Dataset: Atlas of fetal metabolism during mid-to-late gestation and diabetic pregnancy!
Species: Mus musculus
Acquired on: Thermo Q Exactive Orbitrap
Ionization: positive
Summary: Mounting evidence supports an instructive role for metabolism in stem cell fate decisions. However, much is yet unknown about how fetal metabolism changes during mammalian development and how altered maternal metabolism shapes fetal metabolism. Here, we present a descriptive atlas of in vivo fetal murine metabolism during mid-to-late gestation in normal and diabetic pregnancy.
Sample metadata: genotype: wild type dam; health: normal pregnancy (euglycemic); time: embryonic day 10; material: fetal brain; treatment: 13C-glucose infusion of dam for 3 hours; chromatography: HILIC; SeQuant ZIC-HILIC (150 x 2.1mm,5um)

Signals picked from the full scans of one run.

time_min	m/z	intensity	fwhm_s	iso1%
14.00	190.144	5.0e3	149	-
14.00	288.195	3.4e3	18	-
14.06	337.898	1.2e5	25	-
14.06	354.925	8.7e4	25	-
14.06	342.854	3.2e4	25	-
14.06	359.880	3.2e4	25	-
14.06	212.063	2.9e4	28	-
14.06	364.835	2.5e4	28	-
14.06	400.895	1.0e4	25	-
14.06	386.817	7.9e3	25	-
14.06	405.849	6.2e3	21	-
14.06	416.872	5.0e3	18	-
14.12	212.180	3.1e4	25	-
14.12	171.053	5.1e3	39	-
14.12	216.159	4.9e3	60	-
14.12	192.159	4.1e3	53	-
14.12	118.083	4.0e3	32	-
14.18	195.974	6.6e3	220	-
14.18	112.076	4.2e3	85	-
14.18	300.201	3.7e3	57	-
14.24	212.105	3.6e4	186	-
14.24	212.069	5.9e3	21	-
14.24	195.005	4.6e3	117	-
14.24	205.004	4.2e3	25	-
14.29	291.068	1.5e4	305	-
14.29	290.905	4.9e3	117	-
14.29	113.096	3.8e3	39	-
14.29	225.195	3.8e3	28	-
14.29	206.139	3.7e3	46	-
14.35	274.931	6.8e3	134	-
14.35	124.004	5.6e3	231	-
14.35	154.086	4.5e3	186	-
14.35	143.070	4.5e3	49	-
14.35	427.931	4.0e3	42	-
14.35	288.252	3.9e3	53	-
14.35	379.899	3.8e3	42	-
14.47	207.134	3.7e3	21	-
14.53	118.120	7.9e3	244	-
14.53	497.887	6.3e3	25	-
14.53	167.047	4.2e3	35	-
14.53	177.086	3.7e3	18	-
14.59	434.891	2.1e4	28	-
14.59	239.964	9.6e3	224	-
14.59	417.864	9.2e3	25	-
14.59	439.847	4.9e3	21	-
14.59	212.121	4.9e3	39	-
14.59	340.028	3.7e3	85	-
14.64	215.157	4.5e3	21	-
14.64	355.944	4.2e3	56	-
14.71	311.944	6.7e3	172	-
14.71	294.025	6.0e3	144	-
14.71	352.971	5.2e3	130	-
14.71	331.943	4.9e3	179	-
14.71	199.014	3.9e3	49	-
14.71	218.936	3.7e3	17	-
14.71	164.128	3.4e3	49	-
14.77	274.993	2.4e4	151	-
14.77	375.937	1.9e4	214	-
14.77	370.981	1.4e4	193	-
14.77	373.944	1.2e4	119	-
14.77	280.983	9.5e3	315	-
14.77	256.983	7.7e3	165	-
14.77	454.869	6.0e3	196	-
14.77	313.954	5.3e3	90	-
14.77	172.169	4.6e3	100	-
14.77	216.123	4.5e3	38	-
14.77	118.091	4.2e3	92	-
14.82	250.994	2.9e4	154	-
14.82	137.980	5.0e3	193	-
14.82	100.025	4.7e3	200	-
14.82	216.159	4.3e3	21	-
14.82	313.933	3.6e3	53	-
14.88	257.967	6.9e3	144	-
14.88	400.885	5.9e3	111	-
14.88	274.175	4.6e3	138	-
14.88	352.920	3.6e3	38	-
14.94	116.002	5.1e3	179	-
14.99	193.095	5.2e4	203	-
14.99	258.119	2.3e4	42	-
14.99	212.108	1.3e4	175	-
14.99	212.111	9.4e3	104	-
14.99	212.072	7.5e3	31	-
14.99	545.998	5.5e3	105	-
14.99	260.997	5.1e3	122	-
14.99	161.092	4.7e3	69	-
14.99	153.051	4.4e3	45	-
14.99	110.072	3.8e3	53	-
14.99	170.129	3.7e3	28	-
14.99	206.139	3.5e3	21	-
15.06	136.021	4.1e4	24	-
15.06	251.978	1.8e4	175	-
15.06	277.957	9.5e3	158	-
15.06	269.004	9.1e3	119	-
15.06	453.902	7.7e3	116	-
15.06	432.886	7.6e3	203	-
15.06	437.924	7.5e3	137	-
15.06	142.052	5.4e3	183	-
15.06	232.118	4.0e3	65	-
15.06	237.001	3.8e3	41	-
15.11	212.060	4.6e4	111	-
